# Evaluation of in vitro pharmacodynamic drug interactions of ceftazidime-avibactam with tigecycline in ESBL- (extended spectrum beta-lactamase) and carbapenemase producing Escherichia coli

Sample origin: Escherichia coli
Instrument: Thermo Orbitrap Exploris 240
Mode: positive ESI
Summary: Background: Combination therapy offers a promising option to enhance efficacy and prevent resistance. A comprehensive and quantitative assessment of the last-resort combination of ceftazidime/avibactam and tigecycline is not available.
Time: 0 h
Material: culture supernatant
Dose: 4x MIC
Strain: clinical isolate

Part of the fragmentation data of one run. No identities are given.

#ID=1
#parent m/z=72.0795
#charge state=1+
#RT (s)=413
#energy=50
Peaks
[55.0541, 100]
[57.0572, 15]
[72.0806, 86]

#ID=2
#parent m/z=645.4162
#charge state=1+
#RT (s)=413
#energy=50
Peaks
[86.0963, 10]
[88.5111, 7]
[228.4169, 100]
[402.7347, 8]

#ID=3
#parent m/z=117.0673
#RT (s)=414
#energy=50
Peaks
[70.0650, 33]
[71.0683, 100]

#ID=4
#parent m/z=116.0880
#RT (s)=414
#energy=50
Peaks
[70.0650, 100]

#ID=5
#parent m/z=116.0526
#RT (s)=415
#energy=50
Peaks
[70.0650, 100]

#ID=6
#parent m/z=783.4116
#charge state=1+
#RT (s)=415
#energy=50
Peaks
[86.0965, 11]
[95.1765, 4]
[136.0758, 19]
[142.1762, 6]
[228.4116, 100]

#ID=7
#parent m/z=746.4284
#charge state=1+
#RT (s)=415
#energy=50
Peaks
[83.2139, 8]
[145.3089, 7]
[187.1073, 20]
[228.3950, 21]
[228.4264, 100]
[245.8858, 8]
[361.8675, 7]
[378.6060, 8]

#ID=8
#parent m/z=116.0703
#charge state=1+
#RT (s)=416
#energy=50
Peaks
[70.0650, 100]
[116.0705, 21]

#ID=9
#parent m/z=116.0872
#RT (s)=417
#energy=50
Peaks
[70.0650, 100]

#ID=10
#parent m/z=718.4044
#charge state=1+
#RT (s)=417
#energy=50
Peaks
[88.8520, 12]
[228.4176, 100]
[651.3318, 14]

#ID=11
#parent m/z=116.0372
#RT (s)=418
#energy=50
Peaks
[70.0650, 100]

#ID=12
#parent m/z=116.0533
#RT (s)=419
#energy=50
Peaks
[70.0650, 100]

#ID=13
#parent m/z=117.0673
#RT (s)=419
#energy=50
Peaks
[70.0650, 30]
[71.0683, 100]

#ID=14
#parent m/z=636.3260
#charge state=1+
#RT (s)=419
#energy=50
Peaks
[70.0648, 47]
[106.3857, 46]
[141.4230, 51]
[228.4126, 100]

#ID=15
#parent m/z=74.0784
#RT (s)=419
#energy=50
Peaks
[56.0494, 19]
[57.0335, 8]
[70.4816, 2]
[74.0784, 100]

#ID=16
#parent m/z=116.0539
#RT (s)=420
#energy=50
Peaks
[70.0650, 100]

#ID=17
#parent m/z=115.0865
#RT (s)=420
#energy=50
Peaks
[70.0650, 100]

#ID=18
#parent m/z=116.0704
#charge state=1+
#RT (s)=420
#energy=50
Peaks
[70.0650, 100]
[116.0705, 21]

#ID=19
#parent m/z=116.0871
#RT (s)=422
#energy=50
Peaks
[70.0650, 100]

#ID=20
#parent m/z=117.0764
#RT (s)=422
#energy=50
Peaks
[70.0650, 29]
[71.0683, 100]
[117.0741, 24]

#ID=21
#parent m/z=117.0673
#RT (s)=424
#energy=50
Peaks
[70.0650, 29]
[71.0683, 100]

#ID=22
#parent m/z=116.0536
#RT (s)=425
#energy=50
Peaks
[70.0650, 100]

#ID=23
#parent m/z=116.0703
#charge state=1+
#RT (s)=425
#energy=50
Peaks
[70.0650, 100]
[116.0705, 22]

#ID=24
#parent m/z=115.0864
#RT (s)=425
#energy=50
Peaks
[70.0650, 100]
[115.0863, 3]

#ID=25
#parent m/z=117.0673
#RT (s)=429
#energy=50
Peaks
[70.0650, 27]
[71.0683, 100]

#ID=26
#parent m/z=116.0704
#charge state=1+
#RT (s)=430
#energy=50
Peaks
[70.0650, 100]
[116.0705, 22]

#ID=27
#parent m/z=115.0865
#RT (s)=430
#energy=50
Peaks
[70.0650, 100]
[115.0864, 3]

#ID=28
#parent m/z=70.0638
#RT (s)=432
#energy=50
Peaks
[43.0541, 1]
[68.0491, 1]
[70.0650, 100]

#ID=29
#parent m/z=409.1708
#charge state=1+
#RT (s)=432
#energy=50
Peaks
[72.0807, 100]
[98.9415, 12]
[110.0712, 31]
[329.0291, 13]

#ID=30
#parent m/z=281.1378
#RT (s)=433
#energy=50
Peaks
[70.0650, 100]
[71.0683, 37]
[72.0716, 5]
[95.0604, 4]
[124.0871, 4]

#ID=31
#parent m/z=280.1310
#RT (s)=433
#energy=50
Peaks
[70.0650, 100]
[71.0683, 37]

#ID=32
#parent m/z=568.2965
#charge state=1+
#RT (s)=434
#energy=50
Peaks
[70.0649, 100]
[112.1192, 24]
[332.3707, 25]
[397.3123, 25]

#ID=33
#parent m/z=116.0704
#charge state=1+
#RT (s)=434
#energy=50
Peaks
[70.0650, 100]
[116.0704, 22]

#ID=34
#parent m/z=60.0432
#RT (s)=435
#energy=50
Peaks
[42.0337, 22]
[43.0177, 24]
[60.0443, 100]

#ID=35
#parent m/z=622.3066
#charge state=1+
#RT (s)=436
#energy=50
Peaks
[70.0650, 23]
[86.3004, 12]
[99.2337, 13]
[176.6690, 13]
[205.5676, 13]
[228.4046, 100]
[228.4364, 45]
[368.6104, 13]
[548.5748, 15]
[555.0723, 13]

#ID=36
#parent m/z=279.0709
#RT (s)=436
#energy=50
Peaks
[70.0650, 100]

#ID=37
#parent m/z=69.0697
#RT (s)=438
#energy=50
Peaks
[41.0385, 100]
[69.0697, 15]

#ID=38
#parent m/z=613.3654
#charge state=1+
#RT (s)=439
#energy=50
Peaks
[70.0650, 100]
[127.0870, 25]
[135.9476, 18]
[148.1076, 19]

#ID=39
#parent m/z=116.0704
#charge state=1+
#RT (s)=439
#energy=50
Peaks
[70.0650, 100]
[116.0704, 20]

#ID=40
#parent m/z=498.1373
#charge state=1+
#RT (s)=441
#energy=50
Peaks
[70.0652, 13]
[84.9111, 100]
[91.1674, 4]
[183.7376, 4]
[228.4049, 7]
[228.4321, 7]
[268.0772, 3]

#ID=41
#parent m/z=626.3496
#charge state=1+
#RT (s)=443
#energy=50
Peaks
[70.0652, 34]
[71.6739, 10]
[86.7925, 10]
[228.4072, 100]
[228.4384, 22]
[359.7620, 13]
[396.9102, 10]

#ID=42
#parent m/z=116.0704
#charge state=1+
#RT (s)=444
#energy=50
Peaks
[70.0650, 100]
[116.0705, 21]

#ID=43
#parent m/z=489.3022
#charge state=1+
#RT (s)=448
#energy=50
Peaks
[61.9724, 38]
[70.0652, 100]
[80.9508, 33]
[84.0440, 33]
[86.0965, 98]
[158.0946, 38]
[251.8710, 31]
[255.8489, 32]

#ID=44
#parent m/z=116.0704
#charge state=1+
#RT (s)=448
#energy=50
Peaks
[70.0650, 100]
[116.0704, 19]

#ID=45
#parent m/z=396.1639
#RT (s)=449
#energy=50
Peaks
[67.1412, 25]
[110.0712, 26]
[120.4992, 19]
[138.4368, 18]
[168.7998, 21]
[181.9345, 20]
[228.4101, 100]

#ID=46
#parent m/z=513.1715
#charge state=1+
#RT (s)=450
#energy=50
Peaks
[55.3203, 6]
[71.4159, 6]
[73.9626, 5]
[102.4232, 5]
[106.9863, 5]
[116.6682, 5]
[228.4171, 100]

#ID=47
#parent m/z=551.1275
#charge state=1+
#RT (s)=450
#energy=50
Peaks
[193.9979, 10]
[228.4006, 3]
[228.4328, 4]
[251.0198, 6]
[295.0453, 100]

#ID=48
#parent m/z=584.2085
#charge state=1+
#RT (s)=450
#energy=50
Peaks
[78.8521, 11]
[132.2246, 12]
[162.6549, 13]
[188.3553, 13]
[228.4269, 100]
[352.0391, 15]
[444.9300, 11]
[496.7685, 12]

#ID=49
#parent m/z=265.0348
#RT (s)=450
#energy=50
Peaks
[53.7119, 8]
[55.2487, 9]
[61.6576, 8]
[72.0807, 27]
[72.4611, 7]
[84.6726, 7]
[120.0807, 60]
[192.2145, 7]
[228.4104, 100]
[228.4413, 13]

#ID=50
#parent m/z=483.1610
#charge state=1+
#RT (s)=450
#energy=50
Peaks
[56.5037, 12]
[97.1840, 13]
[110.0710, 20]
[121.1557, 14]
[228.4219, 100]
[269.2991, 15]

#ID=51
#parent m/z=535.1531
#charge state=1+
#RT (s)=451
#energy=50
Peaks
[67.4880, 33]
[69.2000, 27]
[88.3145, 24]
[93.9314, 29]
[169.9703, 31]
[228.4166, 100]
[242.7667, 29]
[260.5031, 30]
